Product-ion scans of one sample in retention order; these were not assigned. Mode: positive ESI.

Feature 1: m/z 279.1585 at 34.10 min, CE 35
204.842	100
149.034	23
261.111	12
166.984	7
238.002	4
237.078	2
235.102	2
238.965	1

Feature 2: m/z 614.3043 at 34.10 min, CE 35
590.752	100
595.896	99
599.611	70
572.716	52
345.103	50
556.180	44
568.068	43
570.643	42
221.074	40
551.892	39
530.392	34
539.031	29
204.871	28
568.949	28
576.675	25
194.928	22
514.554	22
383.112	18
546.464	16
356.290	13
307.327	12
541.572	12

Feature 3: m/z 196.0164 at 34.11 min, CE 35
138.045	100
154.988	74
139.100	15
178.135	9
151.980	5
151.165	4
172.831	4
176.935	4
179.050	3
166.981	2
150.014	2
175.171	2
133.142	2
110.080	2
152.967	2
163.130	1
88.915	1
184.184	1
121.984	1
180.118	1
168.030	1

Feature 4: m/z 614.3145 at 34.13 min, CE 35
596.439	100
567.787	78
591.912	63
593.140	58
553.974	45
521.014	42
599.719	33
595.447	32
597.387	28
568.917	24
578.864	21
495.283	19
586.844	17
533.589	16
580.913	16
488.016	14
562.863	14
404.177	12
542.379	12
493.466	12
522.027	11
221.213	9

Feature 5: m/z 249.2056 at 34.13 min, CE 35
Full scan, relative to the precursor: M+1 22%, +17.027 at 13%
173.042	100
114.961	33
231.080	25
116.977	12
174.922	8
101.076	7
193.046	7
159.170	5
207.075	4
207.958	3
132.931	2
220.949	2
190.818	2
144.007	2
79.023	2
226.876	2
134.834	1
213.126	1
208.906	1
225.857	1

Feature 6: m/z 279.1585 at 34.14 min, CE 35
205.004	100
148.925	32
166.973	12
260.943	8
237.979	6
251.178	3
237.159	3
201.075	2
255.861	2
262.088	1
219.198	1
251.961	1
232.944	1
235.050	1

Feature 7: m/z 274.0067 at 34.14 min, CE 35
256.221	100
233.060	86
246.159	37
231.140	25
201.175	21
120.989	18
228.035	17
216.144	13
261.076	13
129.892	13
204.048	12
250.904	11
236.083	10
198.908	9
161.059	9
94.961	9
172.090	8
172.976	7
216.944	7
227.276	7
115.049	7
148.954	7

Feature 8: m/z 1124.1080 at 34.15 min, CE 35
992.221	100
1081.656	55
1096.885	30
991.292	24
992.996	24
778.456	16
890.700	16
1080.951	15
990.305	15
941.016	11
1095.518	10
904.500	7
1084.639	7

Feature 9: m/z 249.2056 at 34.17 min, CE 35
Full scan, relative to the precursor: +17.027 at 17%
173.038	100
114.963	35
117.019	12
231.074	12
101.011	7
133.002	5
193.158	5
221.073	5
202.963	4
208.008	3
175.042	3
208.871	3
191.039	2
161.088	1
119.137	1

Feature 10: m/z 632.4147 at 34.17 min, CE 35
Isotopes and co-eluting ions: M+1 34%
613.628	100
474.685	43
588.642	42
401.373	33
611.097	28
623.610	25
615.146	23
590.786	22
488.127	20
586.857	20
595.718	18
262.958	18
601.433	17
597.315	16
475.384	14
622.883	12
530.463	10
551.110	10
323.217	8
207.232	7
563.419	6
176.887	6

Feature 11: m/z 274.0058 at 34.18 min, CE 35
255.971	100
233.059	91
255.201	68
228.227	55
250.945	54
149.124	31
229.168	30
227.122	26
214.991	25
263.973	20
171.058	20
229.897	19
163.026	18
231.223	17
203.143	15
106.947	13
245.211	13
238.258	13
263.329	12
243.084	11
119.069	9
191.023	9

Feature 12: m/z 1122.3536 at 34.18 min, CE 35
990.203	100
878.146	30
890.037	25
991.135	16
778.105	10
858.117	6
958.251	6
879.219	5
666.122	5
870.449	5
790.243	5
890.968	4
779.109	4
766.222	4
758.250	4
970.423	4
555.172	3
777.264	3
658.147	3
1103.592	3
1010.146	2
678.068	2

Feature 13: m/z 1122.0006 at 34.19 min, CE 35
990.115	100
890.247	34
878.293	24
778.195	21
991.088	12
666.295	10
766.169	10
678.116	9
566.938	6
858.115	6
879.137	5
554.265	4
546.080	3
790.372	3
757.958	3
746.089	3
779.114	3
655.148	2
1017.732	2
970.370	2
1103.530	2
969.654	1

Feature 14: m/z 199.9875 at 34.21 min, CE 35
158.875	100
182.013	2
181.012	1

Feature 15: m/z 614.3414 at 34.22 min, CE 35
591.847	100
580.479	83
567.934	64
596.307	62
560.172	59
529.981	52
335.684	52
265.244	51
599.053	50
597.692	46
578.273	38
509.584	33
569.431	31
438.473	27
584.831	26
244.950	23
553.205	22
510.805	16
590.768	15
313.042	15
574.095	10

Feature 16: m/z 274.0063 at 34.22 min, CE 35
232.869	100
256.184	43
246.207	19
148.978	15
257.076	12
203.240	12
102.048	10
228.070	10
250.732	10
229.158	9
215.139	8
210.922	8
199.169	8
171.803	7
249.966	7
229.860	6
124.051	5
154.121	5
261.250	5
265.197	5
126.914	5
204.229	4

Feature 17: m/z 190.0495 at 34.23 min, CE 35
148.933	100
171.999	32
162.059	7
145.095	4
166.814	4
174.792	2
146.083	2
159.987	2
144.092	2
134.018	2
158.116	1
121.885	1

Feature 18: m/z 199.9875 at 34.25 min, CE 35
158.869	100
182.034	2
82.962	1

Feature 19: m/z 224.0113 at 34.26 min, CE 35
182.962	100
152.979	20
207.176	12
200.921	8
152.066	8
208.028	7
208.998	6
205.190	4
120.984	4
177.221	3
179.932	3
138.138	3
206.200	3
165.030	3
188.087	3
132.175	2
200.158	2
215.054	2
98.063	2
137.100	2
187.147	2
129.127	2

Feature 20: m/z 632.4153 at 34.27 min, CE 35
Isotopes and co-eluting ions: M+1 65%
610.423	100
596.376	86
585.993	84
586.729	65
572.657	64
570.215	54
594.193	46
597.455	45
548.850	34
473.225	33
207.137	27
614.127	27
605.073	26
607.099	25
366.720	22
604.120	14
474.946	11
261.165	10
284.283	10
381.308	9
287.131	5

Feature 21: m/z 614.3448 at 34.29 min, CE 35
470.932	100
596.814	97
595.721	68
516.235	49
540.441	47
550.827	46
538.402	46
572.787	40
568.782	35
578.409	34
585.957	31
568.155	29
460.272	27
401.077	24
256.714	22
418.283	21
515.235	17
570.173	16
508.494	15
328.401	15
525.870	12
313.045	8

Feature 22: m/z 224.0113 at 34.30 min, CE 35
182.968	100
207.076	20
153.091	20
200.824	9
206.241	9
209.265	7
205.147	6
152.051	6
196.188	5
208.140	4
154.110	4
165.077	3
147.182	2
176.863	2
180.141	2
118.014	2
178.880	2
163.143	1
79.060	1
204.014	1
187.152	1
178.065	1

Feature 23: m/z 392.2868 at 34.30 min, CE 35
148.967	100
150.102	33
374.031	15
279.884	14
347.394	11
278.850	11
167.116	11
379.944	9
311.359	8
375.160	7
261.015	7
276.289	5
318.039	5
357.179	5
351.019	4
333.032	4
376.906	4
300.164	3
369.046	3
326.909	3
310.185	3
272.720	3

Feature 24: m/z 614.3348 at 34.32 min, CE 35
596.014	100
530.048	39
597.434	36
567.876	33
599.798	32
508.681	20
578.863	17
371.010	15
361.000	11
436.765	11
569.197	11
385.225	9
575.927	9
460.817	8
593.215	7
421.016	7
587.875	5
594.385	4
541.870	4

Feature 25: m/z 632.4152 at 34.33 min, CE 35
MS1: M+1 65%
614.379	100
611.653	48
585.910	40
605.945	39
207.143	38
602.458	27
593.707	27
465.468	24
263.152	18
591.722	16
595.903	14
617.870	14
493.003	12
429.207	11
616.685	11
229.056	10
569.537	10
609.610	8

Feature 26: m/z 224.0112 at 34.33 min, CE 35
183.058	100
153.160	27
207.047	25
208.015	17
201.041	10
152.028	6
206.029	5
166.935	5
210.154	4
137.098	4
209.100	3
168.102	3
121.143	2
138.017	2
196.190	2
154.152	2
163.083	2
120.092	2
178.983	2
130.876	2
180.097	2
211.181	2

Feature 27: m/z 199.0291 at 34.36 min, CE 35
157.984	100
83.066	28
97.008	28
121.083	18
68.948	16
107.049	16
93.018	15
81.037	15
111.079	14
95.007	11
128.109	10
99.996	8
181.189	8
114.041	8
79.005	6
125.045	6
163.171	6
86.077	6
105.955	5
72.034	5
66.977	4
135.112	4

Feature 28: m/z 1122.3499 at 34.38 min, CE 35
990.146	100
890.145	54
878.049	28
891.159	18
991.174	17
879.140	13
778.237	11
779.201	7
666.162	7
950.609	7
658.248	7
970.109	5
654.138	4
546.405	4
667.494	4
496.032	3
646.086	3
677.875	3
758.255	3
534.201	2
790.289	2
858.482	2

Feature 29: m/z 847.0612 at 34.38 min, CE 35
764.856	100
458.894	85
520.483	70
805.805	68
772.336	48
820.013	40
455.509	36
821.764	35
828.865	18

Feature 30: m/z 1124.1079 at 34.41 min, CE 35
1049.266	100
769.424	78
767.256	67
992.635	37
992.003	21

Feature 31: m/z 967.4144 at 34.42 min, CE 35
877.322	100
860.319	65
929.006	45
911.175	26
730.689	22
930.840	21
949.363	12

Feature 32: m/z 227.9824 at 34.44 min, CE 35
186.961	100
210.087	3

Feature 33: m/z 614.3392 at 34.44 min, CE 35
596.186	100
597.149	86
295.818	62
578.115	61
316.994	36
570.683	32
552.396	32
599.359	32
604.885	32
521.863	28
572.372	25
226.973	22
300.776	21
463.393	19
590.614	19
426.203	18
544.048	17
567.679	17
490.570	14
529.941	13
358.928	12
527.872	12

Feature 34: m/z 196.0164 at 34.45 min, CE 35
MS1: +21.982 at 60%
137.996	100
154.926	75
139.070	20
151.057	5
178.119	4
110.100	3
151.940	3
179.191	2
163.184	2
153.146	2
172.832	2
133.007	2
96.067	2
95.104	1
84.044	1
88.906	1
180.111	1
136.048	1
80.993	1

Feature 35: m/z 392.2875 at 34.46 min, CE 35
148.953	100
150.002	56
280.068	28
166.961	25
279.209	23
167.865	17
377.347	15
374.401	12
333.188	12
346.038	11
347.310	10
375.058	8
376.006	8
351.022	7
383.066	7
369.828	6
329.311	5
310.909	5
273.266	4
270.332	3
261.982	3
364.869	2

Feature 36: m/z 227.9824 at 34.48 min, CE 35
186.863	100
209.044	3
210.175	2
185.083	2
200.090	1
145.085	1

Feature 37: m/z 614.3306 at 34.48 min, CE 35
604.587	100
475.880	90
554.978	57
599.983	54
596.136	49
578.015	39
494.304	31
605.569	28
595.199	27
572.800	23
484.478	22
589.098	20
265.193	17
501.046	16
611.515	16
488.893	16
530.771	15
503.531	15
416.363	12
590.792	11
568.700	11
597.154	11

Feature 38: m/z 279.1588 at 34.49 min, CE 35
204.995	100
149.052	35
204.194	13
166.972	8
261.061	8
238.075	6
251.213	3
237.138	2
243.190	2
219.256	2
221.032	2
235.970	2
233.085	2
187.150	1
201.150	1
255.807	1

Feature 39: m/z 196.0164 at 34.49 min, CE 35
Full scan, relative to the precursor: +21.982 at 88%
138.005	100
154.899	64
139.097	13
178.180	7
152.019	6
151.106	5
133.037	3
124.168	2
150.021	2
163.205	2
88.997	2
110.106	2
167.077	2
108.891	1

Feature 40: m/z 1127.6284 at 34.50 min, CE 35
1000.292	100

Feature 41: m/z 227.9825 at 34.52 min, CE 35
186.906	100
210.070	6
200.196	1
101.036	1

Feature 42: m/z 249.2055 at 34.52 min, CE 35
172.954	100
114.861	30
231.004	17
175.008	10
116.927	6
205.014	4
100.897	4
193.193	4
203.119	4
207.052	3
221.201	2
191.111	2
158.935	2
133.074	1
184.924	1
208.010	1
209.135	1
149.175	1

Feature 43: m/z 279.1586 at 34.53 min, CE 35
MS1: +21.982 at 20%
204.828	100
148.999	34
166.946	15
237.799	6
261.059	5
243.247	3
201.102	2
251.033	2
154.985	1
195.172	1
216.222	1

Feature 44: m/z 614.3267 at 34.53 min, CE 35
596.266	100
572.870	70
604.481	52
411.137	52
578.237	44
570.491	41
597.505	34
558.883	33
582.978	32
598.896	29
554.898	24
243.282	20
591.700	20
287.044	18
515.504	15
594.794	14
578.869	12
514.811	11
175.226	11
569.498	10
580.513	8
335.389	7

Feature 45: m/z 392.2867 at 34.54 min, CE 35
149.002	100
150.085	46
279.976	30
374.141	24
375.166	21
167.013	18
350.951	16
168.019	15
346.996	12
311.309	11
377.107	8
340.099	7
379.878	6
290.296	6
349.758	6
336.758	5
372.891	5
351.738	4
261.276	4
356.900	4
369.153	4
302.930	4

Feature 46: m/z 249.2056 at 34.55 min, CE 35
173.143	100
114.838	51
231.027	26
117.018	13
174.916	10
208.078	5
191.150	5
193.171	5
207.110	4
203.040	4
135.060	3
209.067	2
175.995	2
159.007	2
221.058	2
226.200	2
189.122	2
137.182	1
96.901	1
147.178	1
178.910	1
205.232	1

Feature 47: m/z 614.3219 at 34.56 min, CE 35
595.668	100
573.038	92
567.983	84
553.751	73
509.574	61
502.353	58
465.194	58
387.891	55
558.116	55
552.424	50
596.365	35
499.203	35
490.733	32
420.440	30
591.237	29
578.520	28
545.031	28
482.373	25
585.346	18
553.076	16
506.303	16
488.158	15

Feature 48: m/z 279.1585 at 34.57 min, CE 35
204.902	100
149.032	25
167.000	12
261.124	11
237.936	9
251.179	3
233.044	3
201.026	1
235.176	1
264.189	1
236.182	1

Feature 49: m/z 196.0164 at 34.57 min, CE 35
138.013	100
154.910	65
139.017	14
178.103	9
151.960	5
89.074	5
175.226	4
151.083	4
172.856	3
177.094	3
110.067	2
133.038	2
135.990	1
169.938	1
161.072	1

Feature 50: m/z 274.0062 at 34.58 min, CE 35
256.089	100
232.996	89
255.165	78
250.930	22
230.076	16
245.793	13
214.186	13
229.111	11
231.998	11
92.973	10
151.943	9
237.908	8
238.829	8
231.109	7
213.203	7
138.163	7
193.994	7
200.143	6
136.851	6
256.976	6
178.095	6
228.122	6

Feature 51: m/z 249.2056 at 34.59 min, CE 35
173.166	100
114.958	31
116.988	17
231.020	16
175.029	14
203.153	9
213.249	5
193.039	5
100.970	5
204.902	4
208.090	4
191.174	3
133.178	3
240.835	3
221.053	2
226.025	2
209.036	1
207.134	1
151.162	1
239.144	1
232.095	1
94.994	1

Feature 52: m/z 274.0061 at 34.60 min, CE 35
232.973	100
256.034	80
255.178	40
250.900	30
230.078	19
218.139	17
228.071	15
201.252	15
215.233	14
190.186	13
262.178	13
229.268	11
245.129	11
239.050	11
241.250	10
256.770	10
191.160	10
144.184	10
195.214	9
217.042	8
259.314	8
96.916	7

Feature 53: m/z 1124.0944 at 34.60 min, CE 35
892.068	100
779.276	93
991.121	82
991.960	78
1077.914	75
547.219	51
1106.505	50
1005.143	23
891.030	19
680.520	16

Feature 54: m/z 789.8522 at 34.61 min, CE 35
774.985	100
666.476	74
733.690	61
270.061	56
730.421	55
772.407	51
665.345	46
771.409	42
751.993	37
663.818	32
700.846	27
581.491	24
558.737	21
708.243	12
728.100	12

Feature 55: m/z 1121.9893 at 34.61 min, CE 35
990.163	100
877.979	42
890.081	35
778.120	31
879.259	12
991.222	10
656.342	8
757.759	7
971.238	7
778.995	6
857.905	6
766.156	6
970.290	6
870.444	5
891.354	5
770.098	4
790.316	4
1095.068	3
1113.306	3
653.956	3
666.186	3
667.073	3

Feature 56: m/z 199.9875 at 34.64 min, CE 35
158.873	100
182.131	2
176.960	1

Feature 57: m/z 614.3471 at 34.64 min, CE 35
390.913	100
596.194	82
597.148	38
481.995	37
594.124	29
523.150	28
308.047	28
569.607	28
264.952	23
578.012	23
586.913	23
585.881	22
309.227	19
559.921	18
568.206	16
572.376	13
579.213	12
554.468	12
588.771	12
604.579	10
447.920	10
555.629	8

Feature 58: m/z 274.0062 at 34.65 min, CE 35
233.000	100
255.181	84
256.214	82
268.112	36
251.025	34
135.161	27
217.013	22
163.099	17
231.750	17
203.198	16
214.036	16
245.084	16
161.036	14
202.188	14
137.022	14
130.979	13
257.054	13
197.090	12
147.007	11
107.041	11
149.117	9
179.821	8

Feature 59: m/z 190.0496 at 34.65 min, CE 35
148.938	100
171.901	28
166.932	10
162.115	8
175.021	4
169.169	3
145.059	3
145.869	2
172.982	1
85.884	1

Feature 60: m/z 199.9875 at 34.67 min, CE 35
158.869	100
182.124	1
176.821	1

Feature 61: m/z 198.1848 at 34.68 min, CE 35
97.009	100
156.975	81
121.057	68
68.963	57
81.031	56
107.055	54
95.003	52
111.075	42
93.095	39
180.044	39
114.059	38
104.960	32
100.058	32
106.020	28
128.121	27
79.032	24
125.025	23
72.019	21
67.047	19
135.029	19
71.048	18
86.057	16

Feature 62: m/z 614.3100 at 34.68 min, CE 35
596.218	100
503.329	68
567.819	57
582.499	53
556.760	44
404.296	42
595.268	41
585.963	37
384.103	36
574.244	33
577.994	31
549.898	22
579.935	16
572.888	16
427.354	14
590.679	12
477.096	12
599.018	12
265.109	8

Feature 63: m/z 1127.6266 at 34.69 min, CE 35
1084.087	100
922.917	46
1039.662	35
1032.861	21

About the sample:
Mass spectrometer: LTQ-FT (Thermo Fisher Scientific)
This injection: blank or medium control
Data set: LC-MS analysis of parsley
Accession: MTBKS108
